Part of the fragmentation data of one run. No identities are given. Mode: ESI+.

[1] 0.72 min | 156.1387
97.007 19
106.991 11
115.971 8
124.970 6
125.001 8
133.980 49
134.978 13
142.985 100
143.982 11
152.951 8

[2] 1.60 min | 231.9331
130.934 44
176.937 41
180.919 34
186.933 45
194.953 53
198.931 56
216.939 100

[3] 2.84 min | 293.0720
184.087 19
212.083 20
214.085 6
217.109 8
229.110 18
245.103 8
260.923 7
268.903 7
269.920 6
293.070 100

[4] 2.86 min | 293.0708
184.085 11
212.081 12
217.108 5
228.101 7
229.113 13
232.932 7
258.904 5
260.909 5
293.071 100

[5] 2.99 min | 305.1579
149.014 9
227.880 5
245.896 8
260.920 6
263.904 31
281.919 5
305.159 100

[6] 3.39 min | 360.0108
198.057 34
269.921 25
289.101 30
301.076 36
317.040 49
335.048 100
338.911 69
353.055 87

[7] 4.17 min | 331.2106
290.898 3
329.194 22
331.210 100

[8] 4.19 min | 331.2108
269.923 4
329.197 23
331.209 100

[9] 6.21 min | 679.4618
368.878 3
679.461 100

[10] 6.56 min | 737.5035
622.735 5
737.501 100

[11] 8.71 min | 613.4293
611.410 11
611.910 7
613.431 100

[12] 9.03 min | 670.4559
117.090 6
670.457 100

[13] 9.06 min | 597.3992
596.403 5
597.396 100

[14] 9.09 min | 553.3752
355.076 5
550.624 5
553.373 100

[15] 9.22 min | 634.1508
223.065 11
224.067 10
301.058 10
309.283 9
355.073 9
356.069 10
357.066 19
358.072 15
359.066 15
634.152 100

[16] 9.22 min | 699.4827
117.092 7
175.133 6
226.949 5
311.295 14
699.479 100

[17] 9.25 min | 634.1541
223.067 10
287.009 8
301.064 9
356.071 7
357.072 14
358.070 12
359.068 6
361.029 6
362.030 6
634.151 100

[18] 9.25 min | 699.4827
144.066 6
699.484 100

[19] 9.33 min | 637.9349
87.045 100
226.954 17
309.286 16
390.856 30
460.815 19
617.416 33
617.906 21
635.154 60
636.143 26

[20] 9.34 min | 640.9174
87.045 14
617.414 7
617.892 7
640.914 100

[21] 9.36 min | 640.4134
87.045 11
203.131 4
322.871 4
617.402 4
640.413 100

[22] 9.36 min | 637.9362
87.045 100
226.953 34
309.274 26
617.406 50
635.149 33
636.151 53

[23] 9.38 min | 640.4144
87.046 10
420.819 5
617.908 5
640.414 100

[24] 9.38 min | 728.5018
175.137 5
728.503 100

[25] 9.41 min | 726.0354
117.094 100
175.134 66
233.174 86

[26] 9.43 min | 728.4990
117.092 5
311.294 4
728.504 100

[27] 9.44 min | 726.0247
117.093 100
233.173 56

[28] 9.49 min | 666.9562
87.045 100
88.049 21
203.128 28
229.146 24
646.435 35
646.947 29
664.469 24

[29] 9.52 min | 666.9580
87.044 100
200.123 18
203.130 18
417.249 22
646.433 45
663.451 22

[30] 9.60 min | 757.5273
81.033 5
117.092 8
175.136 6
757.527 100

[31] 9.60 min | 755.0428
117.092 100
233.174 41
291.213 40

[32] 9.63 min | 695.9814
87.045 100

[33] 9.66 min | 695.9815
87.044 100
200.124 44
675.459 44
675.938 25
675.984 23

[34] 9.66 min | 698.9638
87.043 8
203.130 3
675.455 6
675.950 4
676.460 3
698.960 100

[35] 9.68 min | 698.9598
87.046 16
261.172 3
675.458 11
675.971 4
698.961 100

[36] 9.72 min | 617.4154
331.959 16
393.977 28
455.994 20
476.007 42
477.992 61
540.011 87
558.020 49
615.418 18
615.592 17
617.413 100

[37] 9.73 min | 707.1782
149.046 11
184.893 7
287.009 8
355.072 13
356.071 8
357.075 12
360.030 7
361.029 8
431.091 7
707.173 100

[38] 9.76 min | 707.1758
223.068 7
285.011 6
286.009 6
301.057 6
356.076 8
357.071 25
361.030 7
431.095 6
705.468 6
707.174 100

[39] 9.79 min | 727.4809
87.045 17
200.124 5
203.138 4
704.477 4
704.981 4
724.818 8
725.146 9
725.491 9
725.840 5
727.479 100

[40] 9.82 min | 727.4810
87.045 17
145.088 4
175.133 2
203.131 4
258.166 3
704.478 5
724.830 3
725.158 4
725.498 7
727.481 100

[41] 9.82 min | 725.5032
87.046 100
117.092 20
145.088 14
200.124 12
203.131 32
261.176 11
725.495 33

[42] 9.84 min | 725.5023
87.045 100
145.089 25
200.126 23
203.130 47
261.170 16
309.282 16
359.208 28
704.468 23
704.982 17
725.494 57

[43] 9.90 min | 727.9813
87.044 12
203.131 5
319.215 6
705.486 7
724.841 6
725.157 15
725.505 18
725.820 12
726.174 6
727.984 100

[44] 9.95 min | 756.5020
81.033 5
87.044 27
733.501 5
756.507 100

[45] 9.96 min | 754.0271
87.045 100
200.122 24
734.001 31

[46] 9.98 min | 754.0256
87.044 100
203.131 42
229.148 12
733.494 25

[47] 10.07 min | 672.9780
115.078 38
157.126 77
669.446 85
669.937 72
670.452 100
671.462 34

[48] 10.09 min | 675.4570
87.045 6
157.124 8
675.457 100

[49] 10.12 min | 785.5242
87.044 12
200.125 3
203.132 8
261.173 4
783.187 3
785.524 100

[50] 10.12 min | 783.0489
87.044 100
117.095 27
197.114 18
200.123 23
203.129 37
261.173 24
341.194 16
359.207 24
779.546 18

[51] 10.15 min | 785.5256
87.045 16
200.125 3
203.130 5
226.958 2
762.511 2
765.501 2
783.034 2
783.468 2
785.525 100

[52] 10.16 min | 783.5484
81.034 9
87.046 100
88.050 9
200.124 25
203.130 27
261.178 10
291.228 9
319.213 9
533.333 10
783.539 15

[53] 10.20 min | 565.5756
226.955 10
281.299 15
282.284 100
283.287 25
299.312 25
300.312 10
310.316 83
311.316 27
327.342 33
563.384 14

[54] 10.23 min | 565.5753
281.299 14
282.283 100
283.286 15
299.308 23
309.330 16
310.314 97
311.317 16
327.339 27
563.385 11
565.577 15

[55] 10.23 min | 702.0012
157.125 69
226.954 28
698.453 100
698.962 85
699.464 82

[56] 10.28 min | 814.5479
87.044 15
200.131 3
203.131 7
229.144 3
792.062 3
814.546 100

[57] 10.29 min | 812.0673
87.045 100
145.087 21
200.124 17
203.130 38
261.170 16
319.215 19

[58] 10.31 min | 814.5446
87.045 17
117.092 3
200.125 5
203.133 7
204.133 2
417.247 3
812.061 2
814.546 100

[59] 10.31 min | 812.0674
87.046 100
117.091 17
145.088 25
200.124 28
203.130 91
204.135 18
261.174 15
417.246 18
812.065 16

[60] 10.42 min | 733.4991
157.125 18
215.169 6
731.498 6
733.497 100

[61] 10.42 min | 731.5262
117.097 36
157.124 50
215.164 32
727.981 100
728.486 54
731.528 29

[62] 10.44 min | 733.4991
99.082 10
158.130 5
710.496 5
711.006 5
730.488 6
733.498 100

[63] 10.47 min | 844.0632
87.045 15
145.089 3
200.125 3
203.131 11
229.147 3
841.591 5
841.921 10
842.262 3
844.068 100

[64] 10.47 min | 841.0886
87.045 100
117.093 15
145.086 12
186.126 13
200.124 20
203.129 41
229.145 13
287.190 14
341.203 12
841.093 14

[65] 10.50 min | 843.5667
87.046 17
145.088 2
200.127 3
203.130 6
261.171 4
319.216 3
417.250 3
841.595 9
841.919 5
843.569 100

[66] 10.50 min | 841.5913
87.045 100
175.136 28
200.125 18
203.130 67
229.145 17
261.173 27
341.201 25
841.587 48

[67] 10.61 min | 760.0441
99.081 26
157.124 67
226.953 68
740.027 22
756.505 95
757.004 100
757.514 38
758.006 60

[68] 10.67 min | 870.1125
87.045 100
200.122 39
203.130 54
226.956 38
229.144 25
258.166 28

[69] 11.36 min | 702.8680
158.964 21
226.954 100
227.959 4
230.987 4
294.944 9
298.977 5
362.933 11
430.918 6
699.455 9

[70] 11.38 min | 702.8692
158.966 24
216.924 5
226.954 100
294.941 6
298.979 4
362.929 10
430.927 5
699.469 11
699.966 4

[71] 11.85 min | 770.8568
90.978 5
158.966 24
226.954 100
294.943 8
362.929 24
430.917 7

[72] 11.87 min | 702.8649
158.966 17
162.998 4
216.923 3
226.953 100
227.962 6
294.941 9
362.928 18
430.937 5
699.448 5
700.482 4

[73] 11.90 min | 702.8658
90.977 9
129.990 3
158.965 25
162.996 7
216.927 4
226.953 100
265.963 3
294.940 11
362.927 8
699.447 4

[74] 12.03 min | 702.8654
81.031 6
87.043 11
90.977 6
117.090 6
158.965 27
226.953 100
227.957 9
294.941 7
362.925 9
690.480 7

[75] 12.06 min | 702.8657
87.045 31
90.977 6
158.965 33
203.129 10
226.953 100
294.947 7
362.925 23
430.914 11
690.805 8
699.958 7

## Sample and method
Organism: Mus musculus
Mass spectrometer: maXis
Preparation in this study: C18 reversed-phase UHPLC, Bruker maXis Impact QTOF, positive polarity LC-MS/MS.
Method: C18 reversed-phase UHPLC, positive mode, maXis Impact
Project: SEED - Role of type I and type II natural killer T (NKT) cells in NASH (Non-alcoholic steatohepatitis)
